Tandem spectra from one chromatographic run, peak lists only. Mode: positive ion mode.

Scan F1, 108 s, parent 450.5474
112.9659 / 15; 116.9623 / 9; 130.9794 / 65; 148.9902 / 65; 167.0034 / 31; 187.0124 / 31; 188.0128 / 8; 191.0052 / 12; 205.0219 / 100; 223.0345 / 45; 259.0154 / 6; 359.0043 / 9; 376.9998 / 7

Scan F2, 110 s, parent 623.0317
269.9253 / 6; 287.9364 / 5; 289.9328 / 9; 290.9159 / 5; 291.9281 / 5; 329.9486 / 5; 331.9443 / 15; 351.9513 / 11; 353.9470 / 5; 373.9572 / 5; 393.9642 / 27; 395.9612 / 5; 413.9712 / 17; 415.9670 / 15; 455.9830 / 22; 457.9791 / 7; 475.9898 / 25; 477.9855 / 39; 540.0040 / 100; 541.0057 / 9; 558.0151 / 35; 623.0317 / 87

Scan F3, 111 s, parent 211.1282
70.0361 / 83; 72.0145 / 10; 86.0696 / 28; 92.9947 / 10; 98.0341 / 54; 110.0354 / 10; 114.0677 / 50; 116.9884 / 6; 123.0005 / 24; 125.0493 / 7; 127.0629 / 20; 130.9805 / 9; 135.0016 / 19; 138.1062 / 68; 139.1088 / 13; 153.0442 / 31; 154.0530 / 97; 155.1326 / 20; 166.1035 / 10; 183.1315 / 48; 194.1011 / 7; 211.1281 / 100

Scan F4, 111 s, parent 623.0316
125.9687 / 4; 269.9244 / 5; 287.9360 / 4; 289.9325 / 8; 290.9171 / 5; 311.9376 / 4; 331.9451 / 13; 351.9521 / 9; 353.9472 / 6; 373.9568 / 4; 393.9643 / 25; 395.9603 / 4; 413.9709 / 16; 415.9669 / 14; 455.9831 / 22; 457.9782 / 7; 475.9895 / 23; 477.9856 / 40; 540.0040 / 100; 541.0063 / 10; 558.0147 / 32; 623.0316 / 87

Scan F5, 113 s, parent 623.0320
269.9254 / 5; 287.9363 / 4; 289.9321 / 8; 290.9169 / 5; 291.9286 / 5; 309.9409 / 4; 329.9496 / 5; 331.9444 / 13; 351.9521 / 10; 353.9473 / 5; 373.9581 / 5; 393.9645 / 26; 413.9713 / 16; 415.9667 / 15; 455.9834 / 23; 457.9789 / 7; 475.9901 / 24; 477.9857 / 39; 540.0042 / 100; 541.0070 / 10; 558.0155 / 33; 623.0322 / 84

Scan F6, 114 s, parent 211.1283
70.0363 / 62; 72.0152 / 10; 86.0703 / 21; 92.9944 / 12; 98.0342 / 57; 110.0349 / 12; 114.0672 / 30; 116.9891 / 7; 122.9995 / 18; 126.1049 / 7; 127.0639 / 15; 135.0015 / 20; 138.1059 / 75; 148.9892 / 15; 153.0457 / 17; 154.0535 / 100; 155.0563 / 6; 155.1332 / 27; 166.1042 / 9; 183.1315 / 53; 194.1013 / 8; 211.1279 / 57

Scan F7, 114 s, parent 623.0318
269.9246 / 6; 287.9363 / 5; 289.9314 / 8; 290.9168 / 4; 291.9280 / 4; 331.9449 / 13; 333.9401 / 4; 351.9514 / 10; 353.9479 / 5; 373.9572 / 5; 393.9644 / 24; 395.9607 / 5; 413.9709 / 16; 415.9666 / 14; 455.9832 / 21; 457.9788 / 8; 475.9901 / 25; 477.9859 / 40; 540.0040 / 100; 541.0065 / 9; 558.0151 / 33; 623.0317 / 80

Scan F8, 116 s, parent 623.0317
125.9689 / 4; 269.9239 / 5; 287.9359 / 5; 289.9320 / 8; 290.9158 / 5; 291.9279 / 4; 331.9446 / 13; 351.9520 / 9; 353.9464 / 5; 373.9568 / 4; 393.9641 / 25; 395.9607 / 4; 413.9713 / 15; 415.9667 / 15; 455.9835 / 21; 457.9790 / 6; 475.9899 / 24; 477.9858 / 39; 540.0041 / 100; 541.0059 / 10; 558.0150 / 33; 623.0312 / 84

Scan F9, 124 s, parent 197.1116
70.0358 / 50; 71.0391 / 7; 72.0521 / 8; 72.9079 / 14; 98.0350 / 51; 98.9502 / 32; 100.0511 / 18; 106.9845 / 10; 112.0022 / 15; 116.9616 / 14; 124.0883 / 78; 124.9972 / 9; 132.9353 / 45; 140.9998 / 7; 141.1168 / 22; 150.9479 / 39; 153.0450 / 23; 154.0534 / 100; 155.0544 / 7; 155.9530 / 9; 169.1151 / 53; 197.1107 / 36

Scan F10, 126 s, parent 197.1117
70.0361 / 49; 70.9287 / 12; 72.0521 / 11; 98.0347 / 40; 98.9496 / 27; 116.9615 / 10; 124.0890 / 59; 124.9943 / 11; 126.0537 / 10; 132.9365 / 19; 136.9974 / 9; 137.0521 / 14; 141.1155 / 16; 142.9316 / 7; 150.9484 / 22; 153.0450 / 22; 154.0534 / 100; 155.0536 / 7; 165.0153 / 7; 169.1146 / 34; 195.0984 / 7; 197.1116 / 34

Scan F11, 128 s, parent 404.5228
130.9787 / 100; 146.9543 / 33; 148.9900 / 67; 150.9910 / 16; 164.9644 / 64; 187.9809 / 25; 191.0019 / 23; 197.1126 / 36; 209.0169 / 30; 211.1272 / 73; 287.0565 / 29; 317.1369 / 33; 319.0895 / 16; 329.1416 / 25; 343.0859 / 17; 345.1406 / 16

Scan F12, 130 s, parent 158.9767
56.9364 / 4; 74.9804 / 10; 82.9531 / 24; 83.9877 / 29; 92.9938 / 100; 98.9495 / 28; 98.9957 / 6; 100.9652 / 5; 101.9993 / 5; 112.0040 / 24; 112.9690 / 8; 116.9644 / 17; 130.0436 / 6; 130.9770 / 13; 134.9750 / 7; 148.9898 / 12

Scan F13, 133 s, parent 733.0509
115.0127 / 5; 130.9790 / 35; 148.9912 / 28; 167.0033 / 14; 377.0090 / 63; 386.0143 / 11; 602.0216 / 10; 622.0284 / 100; 623.0302 / 15; 644.0095 / 50; 645.0150 / 7

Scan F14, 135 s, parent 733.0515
115.0128 / 4; 130.9788 / 41; 148.9915 / 28; 167.0030 / 13; 377.0086 / 57; 386.0119 / 9; 397.0217 / 5; 602.0204 / 10; 622.0279 / 100; 623.0321 / 15; 641.0013 / 5; 644.0100 / 42; 645.0127 / 5

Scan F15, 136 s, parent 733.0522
130.9797 / 36; 148.9912 / 27; 167.0034 / 18; 223.0340 / 4; 377.0089 / 48; 386.0142 / 12; 602.0215 / 11; 622.0293 / 100; 623.0340 / 15; 644.0110 / 44; 645.0104 / 6

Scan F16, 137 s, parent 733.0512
115.0123 / 4; 130.9789 / 36; 148.9913 / 29; 167.0034 / 18; 377.0091 / 48; 386.0144 / 13; 397.0232 / 5; 602.0184 / 10; 622.0287 / 100; 623.0308 / 15; 644.0094 / 41; 645.0143 / 4

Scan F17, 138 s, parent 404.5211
84.0531 / 24; 86.0707 / 24; 129.0784 / 47; 130.9787 / 66; 148.9914 / 82; 164.9661 / 100; 167.0013 / 34; 187.0089 / 34; 187.9821 / 37; 197.1100 / 49; 205.0218 / 26; 211.1265 / 85; 212.1273 / 22; 240.1192 / 32; 273.1057 / 23; 287.0595 / 27; 317.1383 / 39

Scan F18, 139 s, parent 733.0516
130.9791 / 42; 148.9919 / 33; 167.0031 / 19; 223.0332 / 5; 377.0090 / 49; 386.0152 / 16; 397.0221 / 5; 602.0222 / 9; 622.0290 / 100; 623.0319 / 19; 644.0100 / 34; 645.0121 / 4

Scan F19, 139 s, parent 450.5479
112.9673 / 15; 130.9789 / 100; 148.9917 / 54; 167.0029 / 30; 168.9973 / 7; 169.0752 / 6; 184.9709 / 12; 187.0108 / 55; 205.0215 / 79; 211.1275 / 7; 223.0075 / 6; 223.0330 / 50; 283.0580 / 7

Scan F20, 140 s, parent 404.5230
112.9687 / 28; 115.0622 / 17; 129.0794 / 16; 130.9785 / 96; 148.9919 / 39; 164.9640 / 89; 187.9813 / 23; 194.0951 / 20; 197.1099 / 47; 198.1135 / 28; 209.0157 / 21; 211.1271 / 100; 223.0337 / 19; 317.1367 / 26; 318.1395 / 19; 319.0788 / 20; 329.1338 / 25; 331.9430 / 25; 343.0849 / 22

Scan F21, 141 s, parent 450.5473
98.9479 / 9; 112.9672 / 9; 129.0807 / 11; 130.9793 / 100; 136.9897 / 9; 141.0860 / 8; 148.9908 / 77; 167.0040 / 33; 185.0151 / 8; 187.0108 / 64; 191.0038 / 20; 205.0225 / 70; 207.0436 / 8; 223.0336 / 66; 413.9713 / 8; 415.9696 / 7

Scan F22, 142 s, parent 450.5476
86.0329 / 8; 98.9500 / 12; 100.9647 / 12; 112.9659 / 11; 115.0621 / 8; 130.9788 / 100; 143.0592 / 8; 148.9918 / 77; 152.9858 / 8; 167.0037 / 39; 187.0103 / 63; 191.0027 / 17; 205.0213 / 82; 220.9976 / 7; 223.0331 / 44; 279.1171 / 8

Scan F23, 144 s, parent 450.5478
70.0343 / 10; 98.9507 / 6; 112.9662 / 7; 129.0795 / 9; 130.9793 / 100; 148.9913 / 69; 149.9951 / 10; 167.0046 / 33; 177.9742 / 6; 187.0108 / 55; 189.0686 / 6; 191.0061 / 8; 205.0215 / 64; 211.1356 / 9; 223.0339 / 50; 225.0316 / 6; 240.9834 / 7

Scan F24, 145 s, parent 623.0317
125.9691 / 4; 269.9244 / 5; 287.9364 / 4; 289.9322 / 7; 290.9164 / 5; 329.9493 / 5; 331.9443 / 14; 333.9391 / 5; 351.9519 / 10; 353.9474 / 5; 373.9572 / 4; 393.9642 / 26; 413.9710 / 16; 415.9674 / 15; 455.9827 / 21; 457.9788 / 8; 475.9899 / 24; 477.9854 / 41; 540.0039 / 100; 541.0063 / 9; 558.0151 / 33; 623.0314 / 83

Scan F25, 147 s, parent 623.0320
125.9686 / 4; 269.9243 / 5; 287.9364 / 5; 289.9321 / 8; 291.9289 / 5; 311.9375 / 4; 329.9495 / 4; 331.9445 / 13; 351.9518 / 9; 353.9473 / 5; 373.9569 / 5; 393.9641 / 24; 413.9707 / 15; 415.9666 / 14; 455.9827 / 21; 457.9798 / 6; 475.9907 / 25; 477.9855 / 38; 540.0040 / 100; 541.0073 / 9; 558.0153 / 35; 623.0316 / 83

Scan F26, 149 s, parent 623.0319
269.9251 / 5; 287.9359 / 5; 289.9316 / 8; 290.9170 / 5; 291.9274 / 4; 329.9488 / 5; 331.9445 / 14; 333.9409 / 4; 351.9522 / 10; 353.9487 / 5; 393.9645 / 24; 395.9603 / 4; 413.9709 / 16; 415.9664 / 13; 455.9828 / 21; 457.9781 / 7; 475.9897 / 24; 477.9850 / 41; 540.0043 / 100; 541.0060 / 9; 558.0153 / 34; 623.0314 / 84

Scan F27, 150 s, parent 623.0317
125.9690 / 4; 269.9245 / 5; 289.9318 / 8; 290.9156 / 5; 329.9488 / 5; 331.9450 / 14; 333.9401 / 4; 351.9513 / 10; 353.9478 / 5; 373.9562 / 5; 393.9644 / 23; 395.9599 / 4; 413.9712 / 16; 415.9666 / 14; 455.9829 / 21; 457.9785 / 6; 475.9904 / 23; 477.9859 / 40; 540.0040 / 100; 541.0059 / 9; 558.0151 / 34; 623.0310 / 85

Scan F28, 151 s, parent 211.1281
70.0362 / 53; 72.0156 / 10; 86.0697 / 23; 98.0336 / 43; 114.0668 / 44; 116.9908 / 7; 123.0000 / 13; 127.0620 / 7; 130.9774 / 6; 132.9854 / 7; 135.0028 / 9; 138.1064 / 69; 153.0440 / 9; 154.0536 / 100; 155.0579 / 8; 155.1339 / 14; 166.1037 / 7; 167.0048 / 7; 167.1384 / 8; 183.1308 / 32; 194.1012 / 10; 211.1279 / 73

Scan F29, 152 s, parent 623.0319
269.9248 / 5; 287.9357 / 4; 289.9319 / 8; 290.9169 / 5; 291.9272 / 4; 331.9452 / 14; 333.9408 / 5; 351.9517 / 9; 353.9474 / 5; 373.9579 / 4; 393.9642 / 24; 395.9597 / 4; 413.9712 / 15; 415.9668 / 14; 455.9835 / 21; 457.9794 / 6; 475.9900 / 23; 477.9859 / 39; 540.0046 / 100; 541.0065 / 9; 558.0153 / 32; 623.0321 / 81

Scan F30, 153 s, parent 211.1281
70.0361 / 61; 72.0510 / 6; 86.0696 / 28; 98.0337 / 50; 98.9498 / 7; 110.0458 / 6; 112.0035 / 5; 114.0663 / 41; 122.9993 / 16; 126.0557 / 6; 130.9800 / 10; 135.0008 / 13; 137.0494 / 6; 138.1055 / 69; 153.0460 / 16; 154.0534 / 100; 155.1371 / 9; 165.1178 / 5; 166.1008 / 8; 183.1311 / 43; 194.1013 / 9; 211.1278 / 84

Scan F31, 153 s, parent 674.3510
70.0358 / 5; 147.0554 / 13; 233.1139 / 11; 244.1155 / 100; 245.1179 / 13; 261.1102 / 8; 268.1552 / 4; 407.1857 / 6; 504.2384 / 14; 505.2448 / 6

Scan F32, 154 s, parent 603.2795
70.0356 / 17; 84.0522 / 10; 115.0641 / 9; 129.0793 / 12; 130.0274 / 18; 147.0546 / 64; 171.0563 / 25; 183.1302 / 100; 184.1328 / 12; 186.1056 / 6; 189.0692 / 9; 211.1281 / 64; 219.0652 / 34; 247.0601 / 16; 248.0602 / 9; 260.1462 / 38; 300.1103 / 9; 311.1674 / 7; 344.1162 / 17; 357.2066 / 62; 358.2125 / 23; 457.2071 / 10

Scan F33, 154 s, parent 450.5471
70.0344 / 9; 102.0283 / 11; 112.9655 / 25; 116.0474 / 9; 120.0596 / 11; 127.0625 / 14; 129.0806 / 12; 130.9795 / 71; 143.0952 / 21; 148.9919 / 100; 167.0036 / 26; 168.9994 / 10; 173.0735 / 11; 173.1084 / 9; 183.1293 / 10; 187.0099 / 85; 205.0229 / 85; 206.0264 / 10; 211.1261 / 15; 223.0328 / 56; 226.0980 / 9; 377.0093 / 13

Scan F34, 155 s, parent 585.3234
70.0360 / 29; 86.0331 / 14; 115.0634 / 17; 129.0799 / 20; 130.9807 / 12; 148.0387 / 16; 169.1175 / 12; 171.0563 / 15; 197.1122 / 43; 198.1083 / 21; 214.1395 / 24; 226.1030 / 100; 227.1080 / 12; 228.1145 / 12; 242.1351 / 11; 325.1783 / 15; 339.1966 / 26; 438.2693 / 15; 486.2540 / 55; 487.2533 / 16; 558.0143 / 32; 585.3201 / 29

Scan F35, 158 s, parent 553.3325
70.0361 / 8; 147.0555 / 23; 183.1314 / 20; 211.1278 / 26; 212.1326 / 5; 227.0874 / 8; 244.1149 / 100; 245.1174 / 14; 310.2021 / 4; 553.3320 / 7

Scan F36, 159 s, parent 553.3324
70.0357 / 8; 86.0346 / 5; 86.0713 / 6; 115.0629 / 5; 120.0547 / 11; 127.0625 / 11; 129.0794 / 12; 130.0269 / 7; 130.9801 / 8; 143.0595 / 6; 147.0557 / 26; 148.9920 / 5; 155.0613 / 7; 171.0582 / 11; 183.1312 / 13; 187.0533 / 7; 205.0193 / 5; 211.1278 / 32; 212.1304 / 6; 227.0862 / 7; 244.1150 / 100; 245.1027 / 12

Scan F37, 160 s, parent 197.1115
70.0361 / 46; 72.0518 / 12; 98.0342 / 38; 98.9498 / 21; 100.0493 / 8; 106.9837 / 6; 110.0458 / 4; 112.0024 / 6; 116.9617 / 7; 124.0886 / 33; 124.9960 / 10; 125.0486 / 5; 132.9350 / 16; 136.9956 / 6; 137.0500 / 4; 141.1176 / 12; 150.9502 / 9; 153.0452 / 15; 154.0529 / 100; 155.0578 / 5; 169.1136 / 14; 197.1113 / 19

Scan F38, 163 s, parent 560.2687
70.0368 / 11; 86.0313 / 6; 115.0636 / 6; 120.0565 / 22; 129.0806 / 10; 130.9780 / 4; 141.0803 / 31; 142.0862 / 7; 148.0385 / 4; 155.0607 / 7; 169.0786 / 62; 170.0800 / 7; 171.0577 / 14; 173.1124 / 5; 217.1151 / 7; 244.1168 / 5; 245.0997 / 100; 246.1032 / 20; 316.1561 / 10; 392.1701 / 9; 413.2227 / 4; 560.2736 / 7

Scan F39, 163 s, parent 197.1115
70.0361 / 52; 72.0525 / 12; 72.9096 / 6; 92.9943 / 8; 98.0338 / 28; 98.9493 / 27; 100.0487 / 5; 112.0040 / 6; 116.9621 / 13; 124.0885 / 47; 124.9959 / 15; 127.0634 / 5; 130.9777 / 6; 132.9359 / 8; 134.9765 / 9; 136.9970 / 8; 141.1171 / 15; 150.9470 / 23; 153.0449 / 16; 154.0534 / 100; 169.1131 / 19; 197.1105 / 25

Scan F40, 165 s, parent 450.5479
70.0348 / 18; 84.0523 / 12; 86.0683 / 15; 101.0447 / 10; 115.0613 / 16; 120.0581 / 23; 129.0812 / 15; 130.9791 / 74; 136.0549 / 12; 148.9914 / 67; 155.0642 / 18; 167.0048 / 47; 168.9960 / 12; 187.0096 / 76; 189.0672 / 15; 205.0208 / 100; 207.0315 / 13; 223.0343 / 76; 224.0366 / 16; 226.1076 / 11; 245.1172 / 12; 377.0095 / 23

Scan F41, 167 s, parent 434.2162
70.0363 / 17; 84.0531 / 16; 86.0706 / 8; 110.0463 / 59; 120.0581 / 11; 129.0797 / 84; 130.9795 / 13; 141.0813 / 8; 166.0423 / 12; 169.0772 / 8; 176.0995 / 13; 181.0437 / 12; 217.1170 / 13; 221.1254 / 9; 226.1016 / 13; 235.1032 / 15; 251.1367 / 16; 263.1255 / 100; 264.1277 / 14; 337.1417 / 9; 355.1493 / 9; 434.2155 / 14

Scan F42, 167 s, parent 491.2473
70.0368 / 41; 86.0696 / 8; 120.0560 / 11; 129.0784 / 12; 136.0533 / 36; 143.0974 / 8; 155.0620 / 10; 156.0576 / 9; 167.0724 / 8; 171.0558 / 13; 181.0765 / 14; 183.1312 / 15; 201.1070 / 16; 211.1291 / 17; 229.1028 / 15; 229.1399 / 65; 230.1426 / 11; 233.1147 / 15; 235.1306 / 12; 261.1096 / 18; 263.1257 / 100; 264.1302 / 17

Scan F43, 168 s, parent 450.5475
70.0356 / 17; 84.0175 / 10; 98.9493 / 11; 110.0457 / 12; 112.9683 / 21; 115.0651 / 10; 120.0549 / 14; 127.0658 / 10; 129.0812 / 27; 130.9797 / 64; 136.0524 / 13; 143.0976 / 12; 148.9920 / 71; 167.0046 / 33; 171.0953 / 10; 187.0098 / 92; 188.0141 / 10; 201.1026 / 11; 205.0222 / 100; 207.0363 / 11; 211.1303 / 12; 223.0329 / 41

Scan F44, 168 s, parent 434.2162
70.0365 / 30; 84.0536 / 32; 110.0471 / 69; 120.0571 / 13; 129.0799 / 72; 130.9775 / 10; 166.0399 / 10; 166.0667 / 9; 176.1002 / 19; 207.1332 / 11; 217.1181 / 12; 226.1040 / 24; 235.1028 / 12; 244.1142 / 16; 251.1358 / 17; 263.1257 / 100; 264.1321 / 16; 337.1416 / 10; 351.2439 / 12; 355.1558 / 10; 382.1822 / 10; 434.2140 / 9

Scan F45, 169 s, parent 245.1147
70.0360 / 13; 98.0356 / 8; 120.0578 / 40; 137.0475 / 4; 153.0472 / 6; 154.0532 / 100; 172.0931 / 17; 217.1216 / 4

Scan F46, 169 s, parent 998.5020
229.0859 / 7; 240.1195 / 4; 342.1721 / 6; 402.2269 / 4; 425.2157 / 5; 498.2704 / 5; 521.2799 / 5; 597.2665 / 9; 598.2721 / 4; 630.3234 / 19; 631.3353 / 5; 632.3441 / 5; 682.3604 / 7; 710.3503 / 23; 711.3566 / 8; 838.4631 / 5; 866.4500 / 13; 867.4484 / 9; 951.4388 / 4; 981.4693 / 12; 982.4869 / 4; 998.5024 / 100

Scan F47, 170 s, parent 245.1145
70.0360 / 15; 91.0291 / 5; 93.0429 / 4; 98.0355 / 16; 103.0296 / 22; 120.0574 / 83; 126.0544 / 6; 137.0490 / 4; 148.0516 / 8; 153.0470 / 15; 154.0533 / 100; 155.0537 / 4; 172.0950 / 10; 245.1131 / 9

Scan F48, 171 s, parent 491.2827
70.0357 / 20; 84.0531 / 4; 86.0693 / 4; 116.0463 / 7; 120.0573 / 7; 129.0800 / 9; 136.0537 / 51; 137.0571 / 6; 183.1316 / 7; 229.1392 / 100; 230.1423 / 14; 235.1293 / 12; 245.1178 / 4

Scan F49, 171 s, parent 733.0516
130.9789 / 36; 148.9912 / 31; 167.0029 / 15; 377.0092 / 64; 386.0137 / 16; 397.0222 / 6; 602.0208 / 14; 622.0276 / 100; 623.0314 / 15; 644.0118 / 41; 645.0123 / 4

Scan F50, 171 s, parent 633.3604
70.0359 / 14; 86.0696 / 27; 101.0449 / 15; 129.0808 / 18; 182.0622 / 17; 183.1320 / 100; 211.1286 / 74; 212.1314 / 17; 242.1357 / 17; 247.0938 / 15; 292.1184 / 70; 293.1044 / 51; 306.2050 / 11; 310.1292 / 37; 324.2164 / 14; 339.1933 / 53; 340.1960 / 19; 452.2794 / 17; 453.2820 / 11; 520.2750 / 31; 521.2770 / 11; 633.3603 / 52

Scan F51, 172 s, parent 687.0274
70.0375 / 7; 86.0702 / 7; 120.0594 / 6; 127.0655 / 9; 155.0618 / 8; 171.0570 / 6; 185.1507 / 7; 189.0682 / 9; 213.0721 / 5; 213.1436 / 6; 215.1221 / 11; 230.0985 / 100; 231.1008 / 12; 243.1213 / 57; 244.1254 / 14; 329.1730 / 10; 356.2078 / 53; 357.2132 / 6; 427.2828 / 9; 455.2813 / 10; 622.0328 / 11; 684.3961 / 8

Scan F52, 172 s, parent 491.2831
70.0357 / 13; 129.0811 / 5; 136.0536 / 47; 137.0583 / 5; 229.1395 / 100; 230.1430 / 16; 235.1301 / 14

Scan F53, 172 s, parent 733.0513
115.0121 / 4; 130.9796 / 40; 148.9913 / 30; 167.0040 / 15; 377.0092 / 52; 386.0143 / 13; 397.0223 / 5; 602.0214 / 13; 622.0291 / 100; 623.0346 / 16; 641.0062 / 6; 644.0095 / 35; 645.0106 / 5

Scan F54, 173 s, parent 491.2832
70.0362 / 18; 120.0580 / 4; 129.0804 / 4; 136.0539 / 47; 229.1398 / 100; 230.1433 / 14; 235.1293 / 15

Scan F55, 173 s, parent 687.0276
127.0629 / 8; 129.0805 / 8; 130.9780 / 6; 155.0617 / 15; 171.0552 / 8; 185.0719 / 6; 189.0689 / 11; 197.1129 / 6; 226.1084 / 7; 226.1372 / 6; 230.0973 / 100; 231.1028 / 14; 243.1202 / 71; 244.1222 / 10; 245.1140 / 9; 268.1164 / 6; 329.1764 / 6; 356.2090 / 35; 357.2132 / 13; 427.2867 / 15; 455.2864 / 16; 622.0317 / 20

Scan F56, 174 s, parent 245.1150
70.0358 / 16; 98.0341 / 29; 103.0290 / 8; 120.0569 / 86; 121.0613 / 7; 126.0556 / 5; 137.0494 / 5; 148.0550 / 5; 153.0453 / 15; 154.0532 / 100; 155.0564 / 7; 172.0953 / 13; 217.1177 / 7; 245.1154 / 6

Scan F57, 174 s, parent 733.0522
130.9789 / 44; 148.9909 / 37; 167.0034 / 11; 377.0094 / 60; 386.0141 / 14; 397.0244 / 5; 602.0201 / 14; 622.0286 / 100; 623.0321 / 16; 641.0073 / 4; 644.0121 / 47

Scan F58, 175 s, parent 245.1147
70.0357 / 18; 98.0342 / 26; 103.0287 / 9; 112.0021 / 5; 120.0574 / 100; 126.0567 / 5; 131.0273 / 5; 137.0504 / 5; 153.0452 / 15; 154.0533 / 92; 155.0558 / 7; 172.0936 / 17; 217.1170 / 6; 245.1142 / 5

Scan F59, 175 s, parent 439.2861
70.0361 / 16; 84.0525 / 4; 86.0693 / 9; 98.0336 / 8; 120.0570 / 4; 126.0325 / 10; 129.0800 / 6; 169.1151 / 4; 183.1312 / 21; 184.1339 / 6; 195.0940 / 6; 197.1122 / 4; 211.1260 / 17; 229.1400 / 100; 230.1429 / 10; 263.1238 / 5; 326.1973 / 58; 327.2001 / 17

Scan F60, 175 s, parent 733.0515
130.9787 / 32; 148.9913 / 24; 167.0032 / 12; 377.0092 / 54; 386.0154 / 17; 602.0210 / 9; 622.0286 / 100; 623.0295 / 12; 641.0005 / 5; 644.0123 / 39; 645.0115 / 5

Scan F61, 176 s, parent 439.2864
70.0360 / 26; 84.0535 / 8; 86.0697 / 12; 98.0352 / 5; 120.0569 / 5; 126.0330 / 11; 129.0798 / 8; 136.0522 / 4; 148.9919 / 5; 167.0981 / 5; 169.1129 / 6; 183.1310 / 25; 184.1316 / 5; 195.0974 / 6; 197.1109 / 11; 211.1276 / 18; 229.1404 / 100; 230.1435 / 14; 263.1270 / 7; 326.1580 / 6; 326.1980 / 45; 327.2021 / 7

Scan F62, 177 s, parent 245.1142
70.0361 / 14; 98.0351 / 24; 103.0283 / 7; 112.0030 / 5; 120.0575 / 100; 121.0100 / 8; 124.0623 / 5; 125.0489 / 5; 130.9797 / 11; 137.0478 / 4; 153.0461 / 12; 154.0534 / 77; 167.0067 / 5; 172.0920 / 16; 205.0185 / 5; 217.1173 / 5; 245.1121 / 5

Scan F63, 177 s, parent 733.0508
130.9796 / 32; 148.9918 / 28; 167.0038 / 12; 223.0332 / 5; 377.0093 / 55; 386.0151 / 12; 397.0219 / 6; 602.0245 / 9; 622.0285 / 100; 623.0291 / 13; 644.0104 / 31; 645.0115 / 4

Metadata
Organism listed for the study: Skin microbe isolates
Acquired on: impact HD
Preparation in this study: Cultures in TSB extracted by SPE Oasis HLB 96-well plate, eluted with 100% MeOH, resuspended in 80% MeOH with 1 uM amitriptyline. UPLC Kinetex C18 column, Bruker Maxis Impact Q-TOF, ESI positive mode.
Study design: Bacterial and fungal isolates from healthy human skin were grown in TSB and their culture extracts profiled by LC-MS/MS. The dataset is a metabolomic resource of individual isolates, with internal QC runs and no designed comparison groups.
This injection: material: culture extract of skin isolate; setting: human skin isolate; medium: TSB; extract: SPE HLB, 100% MeOH elution
Study: Human Skin Microbiome Isolates
Tags: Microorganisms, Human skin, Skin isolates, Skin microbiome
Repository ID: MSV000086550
